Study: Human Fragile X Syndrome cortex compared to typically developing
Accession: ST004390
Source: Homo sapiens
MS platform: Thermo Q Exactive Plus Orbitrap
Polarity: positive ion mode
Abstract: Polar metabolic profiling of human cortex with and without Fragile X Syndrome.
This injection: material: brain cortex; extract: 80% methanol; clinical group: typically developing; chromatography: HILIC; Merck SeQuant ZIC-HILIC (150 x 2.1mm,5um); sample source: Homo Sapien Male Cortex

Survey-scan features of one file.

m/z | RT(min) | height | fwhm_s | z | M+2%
284.207 | 1.92 | 1.1e5 | 6 | - | -
290.196 | 1.92 | 9.2e4 | 13 | - | -
143.070 | 1.92 | 8.7e4 | 7 | - | -
180.110 | 1.92 | 8.3e4 | 10 | - | -
308.206 | 1.92 | 7.7e4 | 12 | - | -
199.169 | 1.92 | 7.6e4 | 23 | - | -
267.180 | 1.95 | 5.0e5 | 9 | - | -
181.122 | 1.95 | 4.5e5 | 13 | - | -
165.091 | 1.95 | 4.3e5 | 17 | - | -
155.107 | 1.95 | 4.1e5 | 17 | - | -
352.233 | 1.95 | 3.7e5 | 12 | - | -
193.122 | 1.95 | 3.5e5 | 22 | - | -
215.128 | 1.95 | 2.5e5 | 13 | - | -
81.070 | 1.95 | 1.9e5 | 22 | - | -
209.154 | 1.95 | 1.9e5 | 19 | - | -
198.185 | 1.95 | 1.9e5 | 9 | - | -
306.191 | 1.95 | 1.9e5 | 12 | - | -
83.050 | 1.95 | 1.7e5 | 20 | - | -
376.189 | 1.95 | 1.7e5 | 7 | - | -
303.173 | 1.95 | 1.6e5 | 9 | - | -
181.086 | 1.95 | 1.5e5 | 25 | - | -
151.075 | 1.95 | 1.5e5 | 22 | - | -
241.143 | 1.95 | 1.4e5 | 20 | - | -
316.265 | 1.95 | 1.3e5 | 13 | - | -
432.280 | 1.95 | 1.2e5 | 9 | - | -
394.243 | 1.95 | 1.2e5 | 16 | - | -
231.123 | 1.95 | 1.1e5 | 13 | - | -
113.096 | 1.95 | 1.1e5 | 19 | - | -
163.148 | 1.95 | 1.1e5 | 19 | - | -
336.238 | 1.95 | 1.0e5 | 7 | - | -
137.133 | 1.95 | 1.0e5 | 19 | - | -
201.112 | 1.95 | 9.9e4 | 17 | - | -
79.055 | 1.95 | 9.7e4 | 13 | - | -
187.097 | 1.95 | 9.6e4 | 29 | - | -
211.097 | 1.95 | 9.2e4 | 7 | - | -
414.300 | 1.95 | 7.4e4 | 7 | - | -
249.112 | 1.95 | 7.1e4 | 10 | - | -
558.561 | 1.97 | 3.9e5 | 10 | - | -
530.530 | 1.97 | 3.7e5 | 6 | - | -
305.153 | 1.97 | 2.7e5 | 6 | - | -
